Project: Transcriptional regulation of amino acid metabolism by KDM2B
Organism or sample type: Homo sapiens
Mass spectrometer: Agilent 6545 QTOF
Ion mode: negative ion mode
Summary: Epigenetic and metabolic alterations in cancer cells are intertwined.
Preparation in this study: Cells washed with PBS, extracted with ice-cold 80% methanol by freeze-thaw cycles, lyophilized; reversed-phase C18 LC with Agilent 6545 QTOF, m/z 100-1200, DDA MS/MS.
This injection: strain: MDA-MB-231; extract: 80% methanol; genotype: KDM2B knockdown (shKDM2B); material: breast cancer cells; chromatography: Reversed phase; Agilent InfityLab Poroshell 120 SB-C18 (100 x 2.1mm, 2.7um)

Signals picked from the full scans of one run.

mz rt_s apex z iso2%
127.075 461 5.1e4 - -
392.183 462 2.4e5 1 3
159.065 462 1.8e5 - -
192.066 462 1.0e5 - -
231.087 462 7.4e4 - -
257.006 462 5.3e4 - -
334.997 463 3.4e4 - -
586.252 464 9.8e4 2 -
257.103 464 4.2e4 - -
236.999 464 3.4e4 - -
339.102 464 5.6e4 1 -
206.032 465 4.4e4 - -
207.012 466 1.6e5 - -
373.209 466 6.3e4 1 -
235.022 467 6.5e4 - -
439.116 467 4.6e4 1 -
355.073 467 2.7e5 1 -
522.239 467 1.9e5 1 5
379.097 467 1.5e5 1 -
401.079 467 1.1e5 1 -
417.044 467 7.2e4 1 -
172.097 467 6.9e4 - -
396.088 467 6.1e4 - -
431.071 467 6.1e4 1 -
478.015 467 6.0e4 1 -
391.051 467 5.3e4 - -
302.992 467 3.7e4 - -
202.038 468 6.5e4 - -
267.010 468 5.1e4 - -
433.017 468 1.4e5 1 24
159.007 468 1.0e5 - -
209.004 468 9.4e4 - -
193.050 468 7.3e4 - -
93.007 468 5.7e4 - -
426.191 468 4.5e4 1 -
188.022 468 4.1e4 - -
973.542 469 6.0e4 2 -
950.540 469 8.1e4 2 -
277.050 470 8.3e4 - -
190.018 470 5.3e4 - -
451.257 471 5.2e4 1 -
329.161 471 4.7e4 1 -
163.041 471 4.2e4 - -
301.129 471 4.0e4 - -
441.228 472 1.8e5 1 28
275.104 472 1.6e5 - -
165.055 472 7.6e4 - -
473.238 472 3.9e4 1 -
197.807 472 1.0e5 - -
93.007 473 5.3e4 - -
205.932 473 6.8e4 - -
488.228 474 4.8e4 1 -
313.133 475 7.1e4 - -
271.021 476 3.3e4 - -
158.977 476 9.7e4 - -
229.108 476 8.2e4 - -
199.804 476 5.4e4 - -
188.932 476 5.2e4 - -
801.379 477 3.5e4 1 -
321.057 479 3.4e4 - -
229.882 479 5.9e4 - -
177.844 479 3.8e4 - -
911.488 479 3.5e4 1 -
223.848 480 5.2e4 1 -
186.113 481 2.1e5 - -
192.928 481 1.0e5 - -
295.076 481 8.9e4 1 -
170.027 481 4.0e4 - -
182.988 481 7.3e4 - -
251.938 481 7.1e4 - -
188.998 481 4.7e4 - -
392.166 482 2.6e5 1 4
333.119 482 6.5e4 1 -
542.736 482 3.2e4 2 -
277.156 483 2.7e5 1 -
686.283 484 3.8e4 1 -
846.374 485 9.7e4 2 -
165.020 485 4.9e4 - -
158.977 487 1.0e5 - -
206.082 488 4.9e4 - -
321.018 488 3.5e4 - -
179.841 488 3.3e4 - -
179.034 489 6.1e4 - -
597.332 489 4.5e4 2 -
271.119 489 3.8e4 - -
184.097 490 3.4e4 - -
479.197 491 9.5e4 1 -
247.118 491 1.7e5 - -
473.226 491 8.8e4 1 -
210.999 491 7.8e4 - -
340.225 492 5.8e4 - -
236.999 492 3.6e4 - -
527.215 493 1.3e5 1 7
449.241 494 1.0e5 1 -
199.097 496 1.1e5 - -
346.181 497 9.0e4 1 -
302.992 497 3.3e4 - -
223.019 497 1.1e5 - -
311.140 498 9.5e4 - -
323.070 498 7.3e4 - -
164.034 498 6.5e4 - -
188.997 498 5.1e4 - -
165.037 498 3.8e4 - -
1115.586 499 3.6e4 2 -
144.044 500 5.6e4 - -
127.000 500 3.6e4 - -
242.990 500 3.3e4 - -
223.024 502 1.9e5 - -
174.023 502 8.1e4 - -
321.057 504 3.9e4 - -
133.011 504 3.7e4 - -
871.301 504 3.6e4 2 -
257.103 504 1.2e5 1 -
159.007 504 1.1e5 - -
682.774 505 1.7e5 2 -
236.999 506 3.8e4 - -
273.135 507 7.7e4 - -
214.072 508 1.4e5 - -
458.108 509 1.0e5 1 9
164.835 510 8.9e4 - -
776.814 510 5.4e4 2 -
231.050 511 7.8e4 - -
352.854 511 4.4e4 - -
188.932 512 5.1e4 - -
303.057 513 3.7e4 - -
131.012 514 7.3e4 - -
157.086 517 5.0e4 - -
573.117 517 1.3e5 1 12
469.268 517 8.4e4 1 -
359.171 517 4.7e4 1 -
201.022 519 8.2e4 - -
792.877 519 5.0e4 2 -
206.033 519 3.6e4 - -
180.899 520 1.2e5 - -
127.075 520 1.7e5 - -
347.135 520 1.3e5 - -
348.194 521 1.1e5 1 -
345.038 521 3.4e4 - -
188.997 521 5.1e4 - -
130.991 522 8.8e4 - -
303.028 522 3.3e4 - -
231.005 522 8.2e4 - -
185.081 522 3.6e4 - -
236.093 524 3.0e5 - -
379.087 524 1.8e5 2 -
342.239 524 3.4e4 - -
333.018 525 6.5e4 - -
285.001 525 6.1e4 - -
157.050 525 4.3e4 - -
407.207 525 3.6e4 - -
274.061 525 3.4e4 - -
267.051 525 1.3e5 1 -
257.103 526 1.2e5 1 -
347.135 528 2.0e5 1 -
244.985 528 1.7e5 - -
479.162 528 5.6e4 1 -
197.081 528 3.5e4 - -
330.203 528 4.2e4 - -
224.918 529 1.5e5 - -
231.050 530 8.2e4 - -
164.835 530 9.7e4 - -
168.835 530 3.8e4 - -
270.117 531 6.2e4 - -
731.290 531 4.1e4 2 -
235.041 532 5.0e4 - -
364.188 533 2.0e5 1 -
566.310 533 5.9e4 1 -
152.996 534 4.8e4 - -
458.108 535 1.3e5 1 10
235.022 535 4.7e4 - -
281.046 535 3.9e4 - -
222.077 537 3.9e4 - -
173.045 537 8.6e4 - -
229.108 538 1.3e5 - -
223.019 538 1.2e5 - -
374.213 538 6.2e4 - -
257.006 538 5.7e4 - -
185.081 538 3.3e4 - -
256.155 539 5.1e4 - -
274.112 540 1.2e5 - -
642.785 541 1.4e5 2 -
192.989 541 1.2e5 - -
231.006 541 8.7e4 - -
228.990 541 1.5e5 - -
479.197 541 1.4e5 1 -
462.192 541 4.0e4 1 -
180.988 542 1.1e5 - -
137.023 542 3.2e5 - -
287.114 543 4.5e4 - -
372.156 543 4.2e4 - -
387.010 543 3.7e4 - -
286.996 544 9.6e4 - -
315.145 545 8.3e4 1 -
179.014 545 5.1e4 - -
176.997 546 1.5e5 - -
293.007 546 8.4e4 - -
697.345 546 6.1e4 2 -
173.045 547 8.4e4 - -
573.117 547 2.4e5 1 13
712.310 547 7.1e4 2 -
